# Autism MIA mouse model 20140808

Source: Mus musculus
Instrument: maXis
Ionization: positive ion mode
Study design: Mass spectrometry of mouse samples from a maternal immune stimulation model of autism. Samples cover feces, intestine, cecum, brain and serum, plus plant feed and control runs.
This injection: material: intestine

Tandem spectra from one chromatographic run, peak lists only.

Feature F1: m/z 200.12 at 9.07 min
Big peaks: [184.97, 148.98, 116.93, 156.97, 138.96, 174.97, 158.97, 129.98, 134.95, 161.01, 176.97, 134.97, 153.96, 158.19, 178.12, 63.39, 93.73, 175.02, 184.06, 155.98, 145.23, 166.97, 183.99, 91.36, 100.47, 139.97, 177.96, 178.96, 199.99, 150.97, 170.95, 180.95, 173.46]
Mid-size peaks: [64.31, 167.96, 120.95]

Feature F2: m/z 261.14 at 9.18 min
Big peaks: [246.14, 244.94, 198.93, 261.14, 200.12, 228.12, 194.42, 216.94, 240.06, 258.95, 106.96, 133.98, 234.96, 248.16, 148.07, 223.45, 124.94, 182.12, 229.97, 230.12, 223.48, 231.92]
Mid-size peaks: [229.45, 76.80, 164.96, 198.90, 232.95, 234.92, 215.46, 224.95, 260.91, 124.98, 131.06, 142.09, 200.93, 221.45]

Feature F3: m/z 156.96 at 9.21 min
Big peaks: [133.98, 115.97, 124.97, 142.99, 106.96]
Mid-size peaks: [116.97, 125.52, 135.06, 152.96, 134.48, 134.44, 125.47]
Small peaks: [47.13, 127.48, 134.94, 143.49, 48.93, 116.47, 125.01, 137.98, 145.49, 117.97, 134.98, 82.15, 82.43, 138.46, 97.96, 143.99, 146.98, 107.46, 144.04, 106.99, 125.99, 136.49, 137.30, 111.98]

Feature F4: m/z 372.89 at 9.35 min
Big peaks: [372.89, 346.87, 168.76, 354.89, 290.70, 291.17, 290.89, 373.23, 343.92, 256.90, 295.96, 255.44, 170.93, 282.97, 346.34, 227.95, 363.39, 311.87, 319.87, 102.05, 320.85, 319.90, 321.86, 365.94, 216.98, 294.41, 309.86, 295.42, 300.36, 300.80, 310.33, 328.47, 371.21, 322.37, 51.07, 371.15]

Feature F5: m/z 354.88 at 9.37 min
Big peaks: [212.91, 215.89, 328.38, 176.94, 340.15, 313.16, 308.97, 248.95, 123.44, 176.02, 197.06, 346.86, 242.89, 194.91, 258.93, 259.45, 240.91, 298.91, 112.05, 251.91, 296.87, 308.92, 204.92, 351.86, 223.07, 177.00, 337.88]
Mid-size peaks: [336.89, 354.89, 290.86, 312.89, 271.39, 231.93, 290.90, 281.99, 333.94]

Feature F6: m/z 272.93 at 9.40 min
Big peaks: [234.95, 198.93, 251.96, 215.30, 227.95, 234.90, 92.93, 237.92, 134.94, 241.93, 244.95, 235.41, 254.91, 138.82, 236.95, 252.92, 230.94, 134.25, 154.06, 174.99, 209.81, 250.94, 184.94, 231.41, 260.91, 103.79, 128.99, 271.08, 249.97, 170.92, 240.44, 250.85, 255.14, 113.83, 174.99, 243.91]

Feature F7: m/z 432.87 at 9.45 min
Big peaks: [414.84, 432.86, 367.37, 345.97, 304.47, 319.53, 249.11, 401.53, 421.33, 409.86, 300.94, 182.02, 371.37, 402.36, 404.82, 64.37, 287.14, 275.92, 386.85, 398.85, 396.05, 396.18, 137.05, 212.92, 344.85, 388.81, 375.85, 135.00, 314.84, 376.04, 315.45]
Mid-size peaks: [374.90, 272.88, 353.99, 378.82, 259.13]

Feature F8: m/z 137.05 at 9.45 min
Big peaks: [133.98, 97.96, 124.97, 137.04, 134.94, 135.49, 108.96, 115.97, 53.99, 110.96, 106.96, 113.99, 129.69, 125.98]
Mid-size peaks: [79.15, 116.93, 126.97, 89.95, 81.42]
Small peaks: [134.07, 134.32, 79.17]

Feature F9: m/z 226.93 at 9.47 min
Big peaks: [182.94, 180.95, 184.97, 174.99, 156.97, 207.05, 173.97, 206.91, 158.02, 200.94, 195.92, 181.45, 198.53, 155.92, 164.93, 196.92, 196.98, 148.02, 182.01, 210.01, 93.24, 152.95, 68.19, 157.00, 166.96, 225.07, 205.92, 207.99, 214.94, 173.13, 226.97, 97.91, 176.04, 191.94, 208.97, 133.07]

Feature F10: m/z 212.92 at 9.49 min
Big peaks: [133.98, 124.97, 142.98, 115.97, 125.97, 163.96, 125.47, 134.48]
Mid-size peaks: [106.96, 134.98, 173.97, 212.92, 173.47, 172.96, 172.99, 97.00, 116.47, 97.96, 212.97, 184.96, 209.95, 117.96, 143.49, 206.92, 143.10, 185.46, 144.48, 130.96, 208.92, 125.99, 165.96, 174.99, 168.07, 169.22, 185.93, 118.94]

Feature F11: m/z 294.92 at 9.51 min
Big peaks: [276.14, 234.95, 236.93, 253.41, 258.14, 294.91, 249.52, 230.14, 132.10, 214.98, 95.44, 252.95, 161.07, 226.93]
Mid-size peaks: [117.70, 184.95, 218.70, 220.09, 234.00, 266.50, 278.89, 154.94, 133.11, 214.92, 261.91, 271.96, 252.19, 261.41, 183.12, 252.00, 198.94, 216.94, 232.93, 252.40, 285.43, 204.92]

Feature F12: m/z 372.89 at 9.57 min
Big peaks: [354.88, 336.88, 330.90, 360.91, 299.90, 292.93, 293.01, 372.90, 256.89, 346.88, 351.89, 240.54, 314.89, 147.08, 286.43, 303.43, 261.42, 181.90, 329.43, 308.87, 312.89, 281.01, 355.88, 189.72, 353.38, 276.93, 358.26, 371.24, 280.87, 319.86, 329.90, 346.85, 313.48, 216.97, 315.18, 334.90]

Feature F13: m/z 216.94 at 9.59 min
Big peaks: [134.94, 183.02, 90.89, 158.04, 116.53, 193.46, 215.13, 185.47, 72.26, 116.99, 173.93, 66.10, 138.01, 186.92, 174.96, 216.97, 146.99, 174.99, 196.89, 213.98, 156.98, 161.02, 168.92, 203.93]
Mid-size peaks: [187.94, 191.94, 195.93, 152.95, 189.37, 186.10, 159.18, 183.59, 193.15, 193.34, 180.52, 101.95]

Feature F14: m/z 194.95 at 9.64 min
Big peaks: [174.97, 134.94, 156.96, 132.98, 134.07, 66.79, 169.51, 147.02, 172.97, 192.97, 78.47, 183.13, 138.95, 154.93, 103.06, 186.94, 161.01, 183.95, 55.00, 138.12, 156.94, 171.97, 117.94, 136.98, 152.96, 153.48, 178.00, 195.10, 136.93, 107.97, 141.97, 120.95, 153.95, 102.92, 107.62, 138.96]

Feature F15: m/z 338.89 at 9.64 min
Big peaks: [282.40, 290.91, 287.16, 336.41, 311.87, 321.88, 253.10, 290.44, 291.40, 302.90, 261.87, 322.53, 243.91, 316.90, 312.93, 233.89, 270.92, 312.95, 225.10, 223.99, 311.19, 276.93, 304.84, 329.88, 274.88, 224.88, 294.94, 305.95, 269.92, 295.20, 299.90, 304.89, 310.92, 315.89, 256.91, 320.84]

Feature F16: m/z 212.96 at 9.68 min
Big peaks: [133.98, 124.97, 142.98]
Mid-size peaks: [172.97, 115.97, 143.48, 134.98, 194.96, 145.97, 125.48, 143.99, 165.93, 143.44, 106.96, 168.98, 172.44, 70.69, 164.96, 174.96, 204.94, 146.96, 59.25, 126.48, 126.97, 145.01, 136.94, 163.97, 198.33, 134.48, 164.46, 97.95, 169.02, 184.97, 194.91, 173.97, 191.93]

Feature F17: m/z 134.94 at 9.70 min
Big peaks: [124.97, 115.97, 97.96, 125.47, 116.93, 126.41]
Mid-size peaks: [107.46, 114.97, 106.96, 134.94, 116.48, 116.96, 94.23, 116.58, 104.95, 71.08]
Small peaks: [110.99]

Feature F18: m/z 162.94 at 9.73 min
Big peaks: [133.98, 115.97, 124.97, 142.98, 153.00, 152.95, 106.96, 134.94, 135.00, 107.46, 143.49, 97.96]
Mid-size peaks: [88.95, 113.96, 125.48, 150.51, 123.00, 154.94, 131.00, 135.97, 134.48, 145.95, 75.14, 136.95, 132.97, 116.97, 76.86, 98.96, 134.96, 140.97, 152.20, 96.99, 152.72, 116.23, 107.63, 155.96]

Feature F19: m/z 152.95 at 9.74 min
Big peaks: [116.93, 152.95, 142.96, 134.94, 131.00, 153.02, 89.47, 106.87, 118.93, 115.97]
Mid-size peaks: [84.93, 129.98, 114.05, 111.98, 44.98, 61.01, 88.43, 153.04, 135.60, 153.16]
Small peaks: [125.99, 137.96, 110.98]

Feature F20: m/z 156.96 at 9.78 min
Big peaks: [133.98, 106.96, 124.97, 115.97]
Mid-size peaks: [106.99, 142.98, 134.48, 124.76, 126.97, 88.95, 97.96, 145.49, 116.47, 116.98, 66.48, 87.86, 125.97, 125.48, 113.97, 56.03, 125.01, 134.98, 135.94, 138.95, 143.98, 127.47, 101.01, 135.98, 143.48, 147.96, 106.05, 109.00, 133.95, 137.48, 152.96, 125.99]

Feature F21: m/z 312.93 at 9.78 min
Big peaks: [276.91, 258.90, 294.92, 312.94, 290.90]
Mid-size peaks: [270.99, 299.91, 303.93, 285.91, 262.93, 269.92, 285.94, 287.98, 141.54, 296.91, 214.53, 300.90, 283.88, 265.97, 300.41, 272.42, 296.87, 260.92, 274.60, 291.92, 299.89, 135.55, 263.88, 136.08, 248.87, 295.92, 240.93, 120.06, 247.91, 292.89, 227.39]

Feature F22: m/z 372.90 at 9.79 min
Big peaks: [354.89, 372.90, 330.38]
Mid-size peaks: [325.48, 337.87, 264.90, 338.87, 336.38, 85.71, 310.71, 307.90, 329.91, 321.62, 307.88, 258.94, 326.92, 219.07, 238.80, 328.08, 358.89, 293.06, 336.88, 346.87, 364.40, 355.88, 355.94, 290.88, 320.86, 356.89, 360.35, 134.95, 208.95, 321.85, 327.91, 204.35, 236.86]

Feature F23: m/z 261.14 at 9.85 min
Big peaks: [244.94, 133.98, 246.14, 182.12, 200.13, 228.13, 234.95, 87.73, 164.96, 232.58, 172.97, 226.93, 48.72, 244.97, 248.94, 134.94, 177.01, 152.47, 153.09, 261.43, 247.42]
Mid-size peaks: [108.12, 205.93, 194.91, 224.93, 124.97, 164.10, 166.46, 241.57, 163.96, 225.91, 242.94, 162.91, 165.97, 173.96, 201.00]

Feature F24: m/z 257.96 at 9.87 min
Big peaks: [241.94, 208.61, 212.92, 233.96, 226.45, 230.93, 210.93, 175.91, 246.42, 107.88, 198.13, 198.92, 234.97, 257.96, 95.23, 176.24, 224.98, 148.08, 195.95, 222.00, 223.92, 216.96, 258.25, 180.98, 182.99, 253.97, 200.96, 256.06, 252.97, 132.01, 171.00, 156.96, 215.91, 212.57, 214.91, 255.13]

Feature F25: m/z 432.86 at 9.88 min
Big peaks: [414.85, 316.83, 378.80, 279.56, 399.84, 367.96, 336.89, 361.86, 311.88, 392.87, 401.94, 394.81, 296.87, 308.92, 413.17, 381.86, 408.11, 328.11, 235.43, 328.48, 302.83, 332.87, 340.81, 417.25, 387.44]
Mid-size peaks: [343.92, 403.52, 408.89, 369.35, 378.83, 431.21, 350.85, 415.85, 422.35, 368.89, 299.52]

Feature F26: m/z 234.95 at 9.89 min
Big peaks: [234.95, 198.93]
Mid-size peaks: [216.94, 152.96, 209.43, 168.93, 174.92, 222.92, 232.94, 219.02, 186.94, 231.92, 212.94, 117.86, 183.40, 206.97, 46.11, 136.92, 155.92, 181.14, 194.41, 217.79, 183.96, 216.97, 105.72, 164.96, 79.43, 158.99, 201.95, 207.07, 213.94, 158.02, 194.33, 231.94, 171.96, 172.11]

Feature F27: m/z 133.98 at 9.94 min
Big peaks: [133.98, 124.98]
Mid-size peaks: [126.47, 116.93, 107.89, 115.97, 116.94, 106.96, 119.05]
Small peaks: [118.46]

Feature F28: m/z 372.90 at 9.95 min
Big peaks: [372.90, 336.88, 354.88, 356.89, 195.12, 326.89, 298.54, 344.16, 351.89, 302.86, 266.85, 322.59, 334.41, 255.92, 343.87, 318.88, 320.86, 333.00, 276.93, 282.72, 306.39, 123.08, 153.69, 355.88, 134.94, 142.04, 275.86, 308.86, 318.95, 329.89, 354.94, 338.86]
Mid-size peaks: [198.96, 259.08, 339.88, 197.96]

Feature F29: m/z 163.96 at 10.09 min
Big peaks: [133.98, 142.99, 124.97, 156.48]
Mid-size peaks: [106.96, 97.96, 125.97, 115.97, 103.81, 154.50, 136.95, 125.47, 97.00, 127.94, 163.97, 124.00, 128.99, 116.96, 134.48, 136.49, 107.96, 138.97, 104.98, 143.49, 123.02, 160.95, 138.95, 154.96, 82.02, 135.94, 134.94, 93.51, 143.99, 149.08, 136.78]
Small peaks: [135.82]

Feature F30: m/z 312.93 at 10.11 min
Big peaks: [294.92, 276.91, 312.93, 277.92, 300.91]
Mid-size peaks: [290.91, 290.89, 248.12, 263.94, 256.91, 177.01, 255.01, 295.92, 298.90, 300.94, 274.91, 214.12, 224.89, 258.92, 278.91, 281.59, 299.90, 251.90, 119.11, 286.90, 288.90, 236.94, 282.39, 306.90, 258.92, 249.91, 296.91, 174.06, 258.90, 285.01, 107.48]

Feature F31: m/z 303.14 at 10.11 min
Big peaks: [280.91, 263.90, 285.91, 194.92, 224.89, 254.07, 199.42, 252.88, 186.08, 195.91, 242.92, 281.91, 127.14, 223.47, 277.95, 285.13, 143.11, 282.91, 110.08, 265.96, 254.90, 263.05, 139.01, 267.93, 271.90, 272.90, 276.93, 267.43, 278.16, 152.95, 278.92, 198.96, 223.44, 230.94, 303.14, 287.87]

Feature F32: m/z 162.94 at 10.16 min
Big peaks: [133.98, 124.97, 142.99, 154.95, 125.06, 125.47, 106.97, 101.01, 131.51, 88.95]
Mid-size peaks: [116.46, 115.97, 146.97, 136.76, 147.00, 97.96, 119.27, 123.00, 143.49, 96.99, 134.98, 143.98, 62.66, 127.94, 134.48, 139.98, 145.95, 111.98, 134.49, 99.00, 117.46, 128.96, 134.94, 162.96, 116.34, 85.76]

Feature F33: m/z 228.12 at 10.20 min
Big peaks: [184.97, 182.94, 200.94, 174.98, 209.94, 156.97, 201.95, 223.97, 188.46, 191.95, 166.45, 142.96, 158.50, 181.88, 186.63, 166.52, 175.11, 218.65, 180.14, 212.45, 185.96, 211.08, 116.94, 166.94, 173.93, 210.98, 120.97, 108.96, 104.96, 180.95, 107.43, 123.08, 174.94, 194.91, 202.99, 214.95]

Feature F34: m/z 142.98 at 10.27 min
Big peaks: [133.98, 115.97, 142.98, 134.94, 124.97, 97.97]
Mid-size peaks: [106.96, 75.17, 134.98, 125.02, 88.95, 131.01, 120.01, 55.22, 130.69, 74.89, 119.01, 125.07, 108.95, 138.95, 122.03, 134.09, 87.13, 116.93, 131.17, 121.96]
Small peaks: [125.00]

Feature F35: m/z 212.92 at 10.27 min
Big peaks: [133.98, 124.97, 115.97]
Mid-size peaks: [142.98, 125.97, 106.96, 172.96, 154.95, 134.48, 212.93, 134.94, 157.00, 164.47, 173.47, 134.98, 194.83, 187.97, 180.97, 97.96, 143.48, 182.61, 196.91, 200.94, 201.95, 174.03, 82.26, 126.98, 188.98, 98.46, 184.97, 131.02, 175.00, 182.93, 194.96, 51.97, 163.96]

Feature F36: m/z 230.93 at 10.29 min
Big peaks: [168.93, 176.93, 201.44, 166.11, 176.03, 175.12, 178.94, 191.58, 201.95, 133.05, 174.96, 212.95, 230.93, 206.94, 212.92, 164.92, 192.44, 74.24, 192.97, 203.03, 215.94, 150.97, 230.99, 150.92, 214.97, 196.91, 227.97]
Mid-size peaks: [224.95, 158.92, 167.91, 194.94, 186.91, 210.97, 191.95, 194.92]

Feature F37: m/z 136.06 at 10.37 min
Big peaks: [133.98, 124.97, 125.47, 116.93, 115.97, 56.84]
Mid-size peaks: [125.97, 73.42, 113.96, 127.74, 106.96, 62.22, 98.96, 97.96, 80.65, 115.95, 107.97, 119.03, 136.11, 135.71, 92.05]
Small peaks: [82.71, 99.77]

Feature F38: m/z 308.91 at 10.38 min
Big peaks: [290.90, 289.45, 201.96, 291.39, 296.93, 287.90, 214.38, 222.43, 260.96, 306.57, 231.95, 219.81, 261.91, 228.12, 230.92, 249.51, 281.05, 228.40, 272.96, 250.91, 254.87, 279.43, 266.94, 268.89, 252.92, 80.44, 270.95, 288.97, 290.85, 308.90, 76.92, 262.93, 309.12, 222.91, 299.90]
Mid-size peaks: [292.06]

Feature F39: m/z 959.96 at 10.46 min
Big peaks: [959.97]
Mid-size peaks: [958.01, 959.73, 960.20, 861.74, 747.72, 880.13, 859.62, 957.97, 944.57, 825.60, 826.58, 846.12, 623.15, 832.65]
Small peaks: [843.84, 913.12, 959.58, 871.45, 837.63, 825.76, 949.52, 947.12, 819.96, 291.07, 849.67, 732.65, 941.92, 863.62, 134.18, 486.12, 628.39]

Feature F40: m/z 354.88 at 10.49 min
Big peaks: [230.93, 194.91, 158.32, 334.92, 298.90, 303.37, 287.93, 314.89, 52.85, 259.90, 260.91, 277.94, 306.91, 314.25, 267.93, 328.88, 258.01, 304.87, 329.91, 257.26, 305.99, 258.92, 258.94, 276.94, 301.86, 316.94, 327.21, 170.49, 173.98, 315.55, 181.07, 295.39, 195.90, 212.92, 248.94, 296.91]
